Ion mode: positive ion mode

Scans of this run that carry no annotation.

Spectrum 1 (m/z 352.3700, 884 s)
m/z,INTENSITY
84.0844,6
86.1004,263
87.1046,15
112.0797,7
140.1137,8
142.1260,14
156.1444,20
184.1766,7
352.3679,999

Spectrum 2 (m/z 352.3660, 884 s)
m/z,INTENSITY
84.0852,13
86.1006,311
87.1049,9
140.1108,7
142.1295,17
156.1449,15
170.1613,7
352.3677,999

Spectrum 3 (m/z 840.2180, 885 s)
m/z,INTENSITY
838.2130,47
840.2139,999

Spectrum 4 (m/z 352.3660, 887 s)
m/z,INTENSITY
69.0727,7
81.0734,5
84.0875,6
86.1000,236
87.1057,5
112.0811,10
127.1074,6
140.1099,10
142.1283,12
154.1326,6
156.1419,14
170.9878,7
212.0149,8
213.0234,5
270.0623,6
352.3668,999

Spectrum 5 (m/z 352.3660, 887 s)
m/z,INTENSITY
84.0838,12
86.0996,272
87.1024,13
88.0241,6
95.0874,10
112.0789,11
142.1300,13
156.1468,12
170.1572,11
212.0123,8
270.0603,12
352.3667,999

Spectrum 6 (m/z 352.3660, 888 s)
m/z,INTENSITY
86.1005,287
95.0897,12
97.0519,9
109.1042,6
111.0848,10
112.0789,16
112.0870,7
122.9869,6
124.1028,13
140.1132,19
142.1232,12
142.1387,19
156.1441,30
170.9797,9
184.1739,12
212.0235,6
231.0169,9
240.2722,7
311.9551,19
352.3666,999

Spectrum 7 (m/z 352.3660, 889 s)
m/z,INTENSITY
67.0565,22
84.0823,6
85.1060,7
86.0986,254
93.0727,12
105.9560,12
111.1048,6
114.0757,9
140.1136,44
142.1303,13
142.1684,10
156.1452,24
168.9859,6
170.1510,12
170.9956,12
186.9908,7
188.9937,10
198.2426,15
202.0815,11
212.0126,13
213.0212,12
222.9340,9
252.0488,8
270.0702,12
271.0656,7
283.0877,14
285.9098,20
352.3651,999

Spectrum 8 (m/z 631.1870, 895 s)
m/z,INTENSITY
107.0915,6
124.0909,6
125.9531,6
129.1323,7
149.0444,8
161.1038,10
166.1589,5
208.0421,10
226.0739,8
263.1893,19
269.9989,10
270.9996,6
281.0604,5
301.0715,8
359.0768,9
368.9159,7
381.2968,5
392.9057,8
441.9325,5
456.8158,8
518.5933,5
573.4530,6
585.4408,6
597.4324,7
631.1870,999

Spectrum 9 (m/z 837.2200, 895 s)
m/z,INTENSITY
147.0680,8
149.0481,10
837.2151,999

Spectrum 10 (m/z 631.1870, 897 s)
m/z,INTENSITY
283.0548,8
484.3633,5
631.1837,999

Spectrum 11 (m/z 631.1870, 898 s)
m/z,INTENSITY
95.0867,8
149.1301,6
281.0654,6
287.0601,9
345.2478,5
470.4583,5
591.5190,6
627.3149,5
631.1877,999

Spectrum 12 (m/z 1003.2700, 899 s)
m/z,INTENSITY
1003.2667,999

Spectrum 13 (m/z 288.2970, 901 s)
m/z,INTENSITY
59.0716,34
68.9369,68
70.0677,250
85.1060,79
86.1100,35
88.0791,999
89.0886,31
102.0973,200
106.0671,29
106.0905,404
115.9679,29
151.1243,32
163.0196,25
166.9794,57
179.0124,25
188.0561,23
194.9621,88
204.1594,44
207.0032,25
212.2384,24
222.9479,29
246.2755,63
248.9941,45
250.9724,27
250.9861,26
268.9771,26
270.2820,56
288.2997,276

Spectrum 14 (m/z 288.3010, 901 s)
m/z,INTENSITY
70.0693,276
85.1036,88
88.0791,999
102.0987,31
106.0913,924
106.1326,89
107.0992,92
116.9842,30
117.0590,30
121.9075,31
148.0951,72
151.1293,38
169.1745,30
178.9685,59
178.9790,30
204.9931,81
206.9938,62
235.9398,31
244.2638,40
245.1234,33
248.9961,55
250.0048,42
267.0089,41
269.0298,53
270.0840,71
270.3005,91
270.9771,38
288.3002,333

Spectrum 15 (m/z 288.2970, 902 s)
m/z,INTENSITY
57.0783,37
68.0555,39
70.0695,538
85.0996,53
85.1078,37
86.0662,45
86.1074,44
88.0790,999
93.0758,65
100.0867,49
102.0960,138
102.1121,76
105.0757,55
106.0908,840
107.0297,40
107.0918,49
117.0796,37
130.9687,39
149.0906,37
179.0079,44
184.1138,40
187.1385,63
195.0085,63
248.9892,91
249.0885,84
249.1483,47
254.3090,66
270.2955,78

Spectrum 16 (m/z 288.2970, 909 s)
m/z,INTENSITY
57.0752,28
58.0652,36
70.0682,508
75.0598,54
81.0484,31
83.0904,33
85.1067,144
88.0791,960
88.1159,38
90.0820,29
104.0758,28
105.0760,30
106.0916,999
107.0314,33
107.0919,67
112.1149,62
137.1105,35
149.0919,32
159.1231,45
178.9617,86
205.0082,33
244.2689,76
248.1352,28
252.9570,30
267.0156,36
270.3003,30
272.9933,72
288.2977,437

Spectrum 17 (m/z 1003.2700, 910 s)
m/z,INTENSITY
693.4834,8
694.4919,6
1001.7190,13
1003.2678,999

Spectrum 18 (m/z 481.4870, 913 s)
m/z,INTENSITY
72.0503,20
88.0794,281
240.2396,999
241.2432,118
242.2553,316
243.2576,35

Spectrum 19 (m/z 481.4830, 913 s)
m/z,INTENSITY
88.0796,251
212.2440,22
240.2393,999
241.2428,117
242.2549,304
243.2574,38
252.2364,30

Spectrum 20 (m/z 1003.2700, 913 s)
m/z,INTENSITY
284.0469,6
291.2388,9
329.2166,13
343.0265,6
347.2207,6
675.4664,6
676.4911,8
677.4922,13
693.4922,28
694.4883,18
983.7258,11
984.7242,8
1001.7249,38
1003.2676,999

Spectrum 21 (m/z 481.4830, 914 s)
m/z,INTENSITY
72.0490,22
88.0796,269
212.2455,23
240.2399,999
241.2423,93
242.2552,293
243.2569,47
252.2408,22

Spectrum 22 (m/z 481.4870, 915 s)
m/z,INTENSITY
88.0796,268
212.2474,26
240.2403,999
241.2430,140
242.2544,283
243.2564,45

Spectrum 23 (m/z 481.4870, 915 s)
m/z,INTENSITY
88.0797,244
212.2459,20
240.2394,999
241.2442,129
242.2552,253
243.2569,35

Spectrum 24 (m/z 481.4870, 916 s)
m/z,INTENSITY
88.0800,307
240.2390,999
241.2421,168
242.2552,304
243.2567,44
252.2388,42

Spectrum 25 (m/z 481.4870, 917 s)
m/z,INTENSITY
88.0797,280
224.2432,21
240.2399,999
241.2420,128
242.2560,304
243.2624,52

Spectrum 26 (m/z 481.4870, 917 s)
m/z,INTENSITY
88.0793,264
212.2403,27
240.2395,999
241.2447,166
242.2546,310
243.2621,38
252.2403,28

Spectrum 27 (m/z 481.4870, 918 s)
m/z,INTENSITY
72.0495,27
88.0801,289
240.2397,999
241.2426,151
242.2551,402
243.2611,28
252.2372,29

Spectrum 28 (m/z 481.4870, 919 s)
m/z,INTENSITY
88.0786,307
212.2443,25
240.2396,999
241.2418,123
242.2555,256
243.2604,37

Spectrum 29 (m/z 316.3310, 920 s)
m/z,INTENSITY
62.9951,33
70.0671,195
71.0619,49
86.0638,33
88.0806,999
102.0891,33
102.1005,80
104.0775,46
106.0912,475
109.0661,33
111.9290,36
115.0615,54
124.9688,40
137.0688,34
154.9891,34
188.0222,67
201.1152,36
213.1233,63
234.1345,34
237.1308,40
260.1500,43
273.3105,86
274.1235,94
298.3197,232
300.3272,37
316.3319,250

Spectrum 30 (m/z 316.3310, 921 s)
m/z,INTENSITY
70.0660,134
79.0620,41
85.1070,45
88.0792,729
98.9613,41
101.9722,41
106.0914,999
107.0969,46
124.9733,41
212.1103,43
215.1056,46
237.1277,58
242.2444,50
261.1297,56
270.2890,65
273.2961,132
281.3052,48
292.8239,95
298.3172,86
298.3385,96
299.3304,50
316.3294,352

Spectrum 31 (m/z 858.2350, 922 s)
m/z,INTENSITY
856.2200,44
858.2251,999

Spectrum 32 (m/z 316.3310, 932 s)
m/z,INTENSITY
70.0686,326
71.0743,59
71.0932,75
77.0432,54
85.1034,136
88.0808,889
91.0568,54
100.0792,52
102.0927,129
106.0926,732
107.0955,61
109.1050,61
143.0880,52
156.0990,106
182.1154,61
191.1347,52
237.1069,56
239.1316,87
298.1560,52
298.2802,202
298.3212,213
301.1325,61
316.3286,999

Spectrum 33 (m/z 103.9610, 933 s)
m/z,INTENSITY
65.0399,999
77.0448,833
79.0557,174
91.0407,190
92.0469,190
92.0540,396
93.0630,563

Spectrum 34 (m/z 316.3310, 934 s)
m/z,INTENSITY
62.9854,54
70.0683,226
71.0901,135
85.1052,142
88.0784,632
91.0538,551
97.9521,66
98.9619,54
102.0927,56
105.0366,56
106.0885,999
120.0486,56
124.0928,56
133.9876,61
146.1047,66
153.0771,56
212.1086,101
238.1123,54
238.9616,66
245.0566,110
245.2012,118
261.1154,56
273.2944,81
274.3009,56
298.3245,390
301.3200,71
316.3323,972

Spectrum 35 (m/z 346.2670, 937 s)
m/z,INTENSITY
109.0148,31
117.0613,14
136.0268,28
148.0273,27
149.0351,522
150.0407,110
151.0361,19
162.0429,305
163.0483,32
176.0605,16
346.2666,999

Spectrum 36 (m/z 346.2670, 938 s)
m/z,INTENSITY
109.0172,19
117.0580,11
136.0271,28
148.0257,33
149.0345,384
150.0405,84
151.0328,14
162.0427,222
163.0484,32
164.0372,11
164.0604,8
176.0582,27
204.0904,10
346.2660,999

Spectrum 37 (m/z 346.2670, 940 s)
m/z,INTENSITY
103.9594,15
106.0677,10
108.0052,9
109.0157,63
117.0658,20
136.0283,35
148.0297,24
149.0350,445
150.0402,122
151.0304,21
162.0441,362
163.0460,25
164.0456,29
168.9871,20
176.0580,35
177.0635,11
204.0922,14
211.0070,18
229.0715,10
260.1424,11
260.1605,10
268.0735,10
346.2661,999

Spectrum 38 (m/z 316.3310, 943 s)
m/z,INTENSITY
67.0565,47
70.0684,207
71.0842,52
73.0875,47
81.0730,38
85.1045,38
86.1002,38
88.0798,999
90.0465,40
102.0923,50
106.0897,590
118.9100,41
189.0738,216
193.8726,38
237.1202,41
237.1355,38
242.2031,38
274.3085,47
278.1327,114
299.3153,81
300.3402,41

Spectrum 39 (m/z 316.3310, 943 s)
m/z,INTENSITY
57.0694,172
68.0516,53
70.0696,309
88.0808,999
91.0673,67
102.0985,105
106.0943,644
107.0660,60
107.0797,86
108.0672,86
109.1080,55
124.9686,110
131.0887,60
148.0881,55
172.0787,53
213.1269,60
244.2652,53
270.2874,79
276.1853,127
298.3163,113
299.3166,172
316.3324,727

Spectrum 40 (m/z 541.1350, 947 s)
m/z,INTENSITY
541.1342,999

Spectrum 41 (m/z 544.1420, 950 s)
m/z,INTENSITY
543.1341,999
543.1969,7
544.1347,580

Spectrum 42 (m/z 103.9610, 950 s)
m/z,INTENSITY
65.0429,999
77.0420,382
78.0414,162
79.0560,191
92.0470,330
92.0563,610
92.1286,228
93.0531,169

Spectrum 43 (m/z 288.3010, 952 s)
m/z,INTENSITY
62.0645,72
70.0681,366
85.1026,103
88.0802,999
89.0846,46
94.0888,26
100.0768,31
102.0983,107
103.0990,30
106.0910,611
114.0985,33
115.0617,24
123.0792,24
125.0706,28
132.9804,25
151.1358,35
163.0424,30
176.9946,41
179.0077,43
187.0654,39
192.9850,42
222.9984,24
226.2579,41
235.0740,31
248.0170,31
248.9927,101
252.9479,24
263.1056,26

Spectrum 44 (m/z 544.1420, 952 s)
m/z,INTENSITY
543.1343,999
543.1996,7
544.1344,558

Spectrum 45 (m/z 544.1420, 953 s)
m/z,INTENSITY
543.1341,999
543.1924,8
544.1342,597

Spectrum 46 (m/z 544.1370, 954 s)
m/z,INTENSITY
543.1343,999
543.2052,5
544.1339,559

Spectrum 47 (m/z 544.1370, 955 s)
m/z,INTENSITY
543.1334,999
543.3516,6
544.1342,616

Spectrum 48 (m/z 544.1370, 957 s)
m/z,INTENSITY
445.2804,12
544.1350,999

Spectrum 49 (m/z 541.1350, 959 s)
m/z,INTENSITY
541.1356,999

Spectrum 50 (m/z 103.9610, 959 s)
m/z,INTENSITY
65.0454,393
67.0442,306
67.0547,131
67.0608,126
75.0174,328
77.0375,131
77.0435,131
80.0493,126
91.0546,186
92.0518,999

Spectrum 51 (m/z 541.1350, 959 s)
m/z,INTENSITY
541.1371,999
